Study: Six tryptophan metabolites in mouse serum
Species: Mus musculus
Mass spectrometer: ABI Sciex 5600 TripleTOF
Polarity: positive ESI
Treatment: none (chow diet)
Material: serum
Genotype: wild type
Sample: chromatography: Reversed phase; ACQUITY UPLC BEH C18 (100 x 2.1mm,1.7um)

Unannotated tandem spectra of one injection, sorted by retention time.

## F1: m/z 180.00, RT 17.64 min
Major [over 25%]: 73.0246.

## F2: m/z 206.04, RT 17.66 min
Major [over 25%]: 91.0545, 164.9001.

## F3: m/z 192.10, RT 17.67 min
Major [over 25%]: 73.0270.

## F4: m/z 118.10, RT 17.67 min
Major [over 25%]: 58.0648, 59.0718. Minor [up to 25%]: 55.9319, 57.9353, 59.9294, 59.9383, 61.9302, 71.9287, 72.9352, 76.9318, 89.9420.

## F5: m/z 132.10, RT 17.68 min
Major [over 25%]: 62.9283, 90.9030, 103.9568. Minor [up to 25%]: 55.9351, 61.9274, 102.9529.

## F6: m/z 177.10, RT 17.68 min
Major [over 25%]: 57.9341, 67.0546, 77.0363, 79.0519, 91.0534, 93.0692, 94.8954, 121.1006, 135.9235, 149.0239. Minor [up to 25%]: 65.0375, 98.9578, 107.0840, 135.9361.

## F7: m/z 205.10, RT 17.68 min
Major [over 25%]: 79.0576, 93.0712, 119.0846, 121.0971, 123.0821, 135.1227, 149.0212, 159.1079, 187.1564. Minor [up to 25%]: 77.0365, 105.0677, 135.1071.

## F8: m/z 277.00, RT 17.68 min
Major [over 25%]: 135.9246, 206.9894, 235.1723.

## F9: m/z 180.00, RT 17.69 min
Major [over 25%]: 91.0518, 92.0554, 108.0767.

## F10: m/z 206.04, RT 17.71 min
Major [over 25%]: 77.0403, 84.9562, 124.0845. Minor [up to 25%]: 73.0270.

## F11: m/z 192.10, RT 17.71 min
Major [over 25%]: 105.0728, 132.9015.

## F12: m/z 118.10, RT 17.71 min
Major [over 25%]: 58.0646, 59.0737, 72.9368. Minor [up to 25%]: 54.9372, 55.9326, 57.9342, 59.9296, 61.9286, 76.9340.

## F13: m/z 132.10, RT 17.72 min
Major [over 25%]: 62.9284, 90.9041. Minor [up to 25%]: 55.9332, 61.9255, 102.9551, 103.9549.

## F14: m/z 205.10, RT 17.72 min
Major [over 25%]: 107.0863, 123.0784, 149.0209. Minor [up to 25%]: 149.1321.

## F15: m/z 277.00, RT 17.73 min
Major [over 25%]: 129.8804, 131.0905, 259.1052.

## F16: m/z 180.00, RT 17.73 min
Major [over 25%]: 57.0339.

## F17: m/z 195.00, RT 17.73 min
Major [over 25%]: 77.0380, 95.0486, 121.0250, 149.0590, 167.0695. Minor [up to 25%]: 65.0389, 81.0699, 93.0325, 95.0593, 139.0444, 163.0730, 177.0898, 177.1612.

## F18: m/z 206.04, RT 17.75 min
Major [over 25%]: 123.0836, 146.8896.

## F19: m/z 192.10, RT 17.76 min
Major [over 25%]: 129.0711.

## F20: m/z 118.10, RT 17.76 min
Major [over 25%]: 58.0643. Minor [up to 25%]: 55.9347, 55.9400, 57.9362, 59.0736, 59.9298, 61.9291, 72.9364, 72.9463, 76.9339, 76.9494.

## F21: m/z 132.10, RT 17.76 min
Major [over 25%]: 62.9281, 90.9031. Minor [up to 25%]: 55.9366, 61.9251, 103.9541.

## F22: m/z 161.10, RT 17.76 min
Major [over 25%]: 77.0382, 91.0533, 105.0737, 117.0708, 133.0650, 145.0767, 146.0838, 161.0961. Minor [up to 25%]: 90.0427, 91.0618.

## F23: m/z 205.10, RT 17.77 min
Major [over 25%]: 91.0497, 149.0241. Minor [up to 25%]: 79.0541, 109.0948, 115.0571, 123.0770, 135.1136.

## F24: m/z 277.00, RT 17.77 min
Major [over 25%]: 81.0669, 183.0308.

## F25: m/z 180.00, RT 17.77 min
Major [over 25%]: 108.0833, 133.6241.

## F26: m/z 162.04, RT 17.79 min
Major [over 25%]: 57.9348, 73.0293, 98.9577, 116.0721, 146.0944. Minor [up to 25%]: 58.9432, 70.0680, 72.0426, 117.9821.

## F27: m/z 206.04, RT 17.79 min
Major [over 25%]: 73.0266, 160.0933.

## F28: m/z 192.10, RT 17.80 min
Major [over 25%]: 64.9246.

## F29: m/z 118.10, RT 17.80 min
Major [over 25%]: 58.0653. Minor [up to 25%]: 55.9315, 56.0472, 58.9429, 59.0729, 59.9300, 61.9253, 72.9367, 76.9329, 89.9396.

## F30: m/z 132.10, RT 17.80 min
Major [over 25%]: 62.9286, 90.9033, 103.9558. Minor [up to 25%]: 61.9260, 63.9307, 72.9354, 89.9415.

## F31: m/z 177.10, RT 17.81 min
Major [over 25%]: 94.8979, 135.9275, 149.0251. Minor [up to 25%]: 55.9321, 57.9337, 59.9275, 65.0396, 67.0560, 79.0536, 91.0543, 93.0310, 117.9338, 121.0246, 121.1042.

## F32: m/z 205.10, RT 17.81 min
Major [over 25%]: 77.0367, 93.0694, 123.0780, 149.0202. Minor [up to 25%]: 51.0204, 95.0805, 105.0685, 119.0886, 137.9622, 189.1062.

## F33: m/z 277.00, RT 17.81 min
Major [over 25%]: 57.0684, 179.1018, 217.8588, 235.1623. Minor [up to 25%]: 129.8902.

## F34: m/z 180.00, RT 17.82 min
Major [over 25%]: 97.8923.

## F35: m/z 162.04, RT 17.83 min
Major [over 25%]: 73.0276, 116.0744. Minor [up to 25%]: 70.0679, 85.9387, 115.9626, 116.0646, 127.9788, 131.0779, 144.0610, 146.0916, 147.0766.

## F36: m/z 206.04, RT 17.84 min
Major [over 25%]: 73.0291, 150.0258.

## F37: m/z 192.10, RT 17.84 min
Major [over 25%]: 72.9374, 132.9032, 150.9124.

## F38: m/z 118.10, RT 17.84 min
Major [over 25%]: 58.0645. Minor [up to 25%]: 57.9339, 59.0735, 59.9285, 63.9271, 76.9310, 89.9338, 89.9430.

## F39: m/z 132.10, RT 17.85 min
Major [over 25%]: 62.9284, 90.9028, 103.9554. Minor [up to 25%]: 55.9336, 61.9276, 87.9508, 90.9336, 102.9518.

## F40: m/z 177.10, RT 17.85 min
Major [over 25%]: 94.9001, 135.9266, 149.0215. Minor [up to 25%]: 57.9357, 59.9307, 65.0382, 72.9350, 91.0523, 95.0847, 100.9555, 121.1007, 131.0828, 159.0777, 159.1110.

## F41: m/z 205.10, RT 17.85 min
Major [over 25%]: 91.0544, 123.0776, 149.0291. Minor [up to 25%]: 59.9320, 146.0620, 189.1027.

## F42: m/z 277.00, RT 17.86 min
Major [over 25%]: 57.0696, 77.0380, 217.8560.

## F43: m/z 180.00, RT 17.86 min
Major [over 25%]: 137.9600, 152.0677.

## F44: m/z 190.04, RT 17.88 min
Major [over 25%]: 148.8986.

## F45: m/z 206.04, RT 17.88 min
Major [over 25%]: 73.0265, 122.0293, 124.0876.

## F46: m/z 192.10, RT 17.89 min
Major [over 25%]: 91.0559, 150.9059.

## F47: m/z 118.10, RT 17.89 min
Major [over 25%]: 58.0652. Minor [up to 25%]: 55.9333, 59.0718, 59.9293, 61.9261, 71.9257, 72.9366, 76.9318.

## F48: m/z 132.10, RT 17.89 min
Major [over 25%]: 62.9286, 90.9037, 103.9544. Minor [up to 25%]: 72.9330, 86.0959, 102.9523.

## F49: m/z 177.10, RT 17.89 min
Major [over 25%]: 59.9305, 94.8991, 116.0664, 131.0808, 135.9281, 149.0216. Minor [up to 25%]: 57.9332, 65.0400, 91.0535, 98.9603, 100.9526, 121.1049, 135.9418.

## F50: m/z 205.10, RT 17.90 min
Major [over 25%]: 91.0559, 121.1029, 123.0790, 149.0231, 149.1010.

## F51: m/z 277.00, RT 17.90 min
Major [over 25%]: 157.1041, 259.1255.

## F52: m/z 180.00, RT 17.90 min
Major [over 25%]: 73.0293, 108.0738.

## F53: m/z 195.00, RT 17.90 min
Major [over 25%]: 77.0376, 95.0496, 121.0272, 149.0615, 167.0731. Minor [up to 25%]: 51.0224, 65.0392, 67.0510, 93.0349, 121.0963, 123.0755, 135.0833, 149.0976, 163.0879.

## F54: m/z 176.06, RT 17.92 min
Major [over 25%]: 160.1165.

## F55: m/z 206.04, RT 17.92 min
Major [over 25%]: 73.0242.

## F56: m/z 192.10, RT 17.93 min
Major [over 25%]: 77.0423.

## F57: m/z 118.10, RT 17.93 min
Major [over 25%]: 58.0651, 59.0722. Minor [up to 25%]: 55.9401, 59.9309, 61.9276, 72.9333, 72.9381, 76.9334.

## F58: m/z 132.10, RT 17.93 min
Major [over 25%]: 62.9291, 90.9028, 103.9564. Minor [up to 25%]: 55.9360, 61.9312, 72.9346, 84.9421, 90.9439, 102.9553.

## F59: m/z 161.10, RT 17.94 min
Major [over 25%]: 57.9398, 133.0663, 133.0989, 146.0771. Minor [up to 25%]: 65.0374, 77.0374, 78.9270, 91.0561, 115.0590, 117.0744, 119.0887, 128.0571.

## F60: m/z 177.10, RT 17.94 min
Major [over 25%]: 59.9302, 91.0589, 94.8993, 135.9263, 149.0224. Minor [up to 25%]: 65.0378, 93.0292, 121.0266, 121.0414.

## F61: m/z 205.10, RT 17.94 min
Major [over 25%]: 91.0541, 117.0602, 123.0767, 149.0193. Minor [up to 25%]: 55.9343, 93.0680, 123.0874.

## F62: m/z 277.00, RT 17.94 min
Major [over 25%]: 217.8640.

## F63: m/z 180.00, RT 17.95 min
Major [over 25%]: 73.0260, 108.0776, 138.9788.

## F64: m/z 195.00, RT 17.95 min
Major [over 25%]: 77.0394, 95.0484, 121.0291, 139.0396, 149.0576, 167.0719. Minor [up to 25%]: 65.0357, 93.0299, 121.1013, 123.0843, 135.1212, 154.9180, 163.0731, 177.0937.

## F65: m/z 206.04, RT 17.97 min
Major [over 25%]: 146.8963.

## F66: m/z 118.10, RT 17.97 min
Major [over 25%]: 58.0641, 59.0723. Minor [up to 25%]: 55.9354, 59.9285, 61.9280, 71.9327, 72.9357, 76.9310, 76.9387.

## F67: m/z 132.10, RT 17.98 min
Major [over 25%]: 62.9287, 90.9043. Minor [up to 25%]: 55.9330, 61.9269, 102.9554, 103.9508, 103.9612.

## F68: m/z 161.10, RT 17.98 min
Major [over 25%]: 79.0548, 91.0561, 105.0677, 119.0828, 146.0884, 161.1036. Minor [up to 25%]: 65.0399, 77.0364, 93.0708, 104.0662, 117.0674, 121.0639, 133.0994, 145.0769.

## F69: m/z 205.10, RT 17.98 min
Major [over 25%]: 91.0551, 93.0687, 117.0675, 123.0859.

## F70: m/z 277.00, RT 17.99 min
Major [over 25%]: 69.0675, 123.0437, 235.1730. Minor [up to 25%]: 249.0716.

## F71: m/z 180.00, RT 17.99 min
Major [over 25%]: 67.0564, 80.0566, 81.0706, 120.0859, 162.1350.

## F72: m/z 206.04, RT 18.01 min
Major [over 25%]: 73.0305, 90.0576.

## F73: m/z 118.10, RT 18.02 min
Major [over 25%]: 58.0652, 59.0734. Minor [up to 25%]: 58.9267, 59.9306, 61.9270, 76.9346, 76.9386.

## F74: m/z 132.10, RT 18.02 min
Major [over 25%]: 62.9289, 90.9043, 103.9561. Minor [up to 25%]: 55.9345, 63.9290.

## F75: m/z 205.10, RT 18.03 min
Major [over 25%]: 91.0510, 93.0668, 123.0835, 149.0231. Minor [up to 25%]: 77.0450.

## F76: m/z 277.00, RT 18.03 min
Major [over 25%]: 57.0730, 77.0425, 119.0481.

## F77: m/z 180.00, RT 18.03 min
Major [over 25%]: 79.0584, 81.0678, 82.0728, 94.0749, 96.0897, 108.0911, 118.0706, 120.0900, 134.0922, 162.1376. Minor [up to 25%]: 92.0565, 106.0718, 134.1072.

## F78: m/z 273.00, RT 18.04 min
Major [over 25%]: 73.0305, 149.1363, 217.1898, 227.1504.

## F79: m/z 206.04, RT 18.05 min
Major [over 25%]: 73.0274, 92.0598.

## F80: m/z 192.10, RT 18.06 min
Major [over 25%]: 150.9686.

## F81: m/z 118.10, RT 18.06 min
Major [over 25%]: 58.0649, 59.0733. Minor [up to 25%]: 59.9303, 76.9346.

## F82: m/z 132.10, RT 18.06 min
Major [over 25%]: 62.9286, 90.9034, 103.9555. Minor [up to 25%]: 61.9284, 67.9337.

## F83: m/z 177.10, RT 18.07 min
Major [over 25%]: 79.0556, 94.8994, 135.9268, 149.0240. Minor [up to 25%]: 59.9308, 65.0373, 81.0709, 91.0584, 100.9575, 107.0869, 115.0531, 121.0998, 135.1177, 149.1229.

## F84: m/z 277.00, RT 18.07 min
Major [over 25%]: 135.1131, 183.0393, 258.8918, 259.2014. Minor [up to 25%]: 95.0820.

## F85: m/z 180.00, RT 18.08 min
Major [over 25%]: 82.0755, 91.0549, 134.1043, 162.1427. Minor [up to 25%]: 68.0571, 81.0710, 94.0731, 95.0848, 108.0778.

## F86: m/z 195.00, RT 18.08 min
Major [over 25%]: 77.0393, 79.0531, 95.0485, 121.0279, 149.0606, 167.0709. Minor [up to 25%]: 51.0247, 55.0521, 65.0398, 67.0537, 89.0643, 93.0346, 163.0711, 177.1650.

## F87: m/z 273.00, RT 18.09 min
Major [over 25%]: 93.0715, 105.0767, 109.0986, 119.0863, 121.1075, 135.1123, 164.8659, 231.2135. Minor [up to 25%]: 255.0914.

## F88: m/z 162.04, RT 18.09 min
Major [over 25%]: 73.0295, 116.0685, 146.0970. Minor [up to 25%]: 70.0681, 77.0356, 78.0343, 88.0747, 92.0564, 105.0724, 106.0724, 115.0524, 120.0868, 131.0691, 134.1054.

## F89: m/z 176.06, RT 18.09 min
Major [over 25%]: 80.0580, 91.0530, 92.0605, 93.9048, 120.0890, 132.0778, 133.1001, 133.9263, 134.1086, 160.1061. Minor [up to 25%]: 93.0641, 116.0538, 132.0846, 148.1189.

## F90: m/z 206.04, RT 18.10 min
Major [over 25%]: 56.9636, 73.0283, 82.9802, 164.9104. Minor [up to 25%]: 80.0636, 91.0529.

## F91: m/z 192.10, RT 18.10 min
Major [over 25%]: 59.9325.
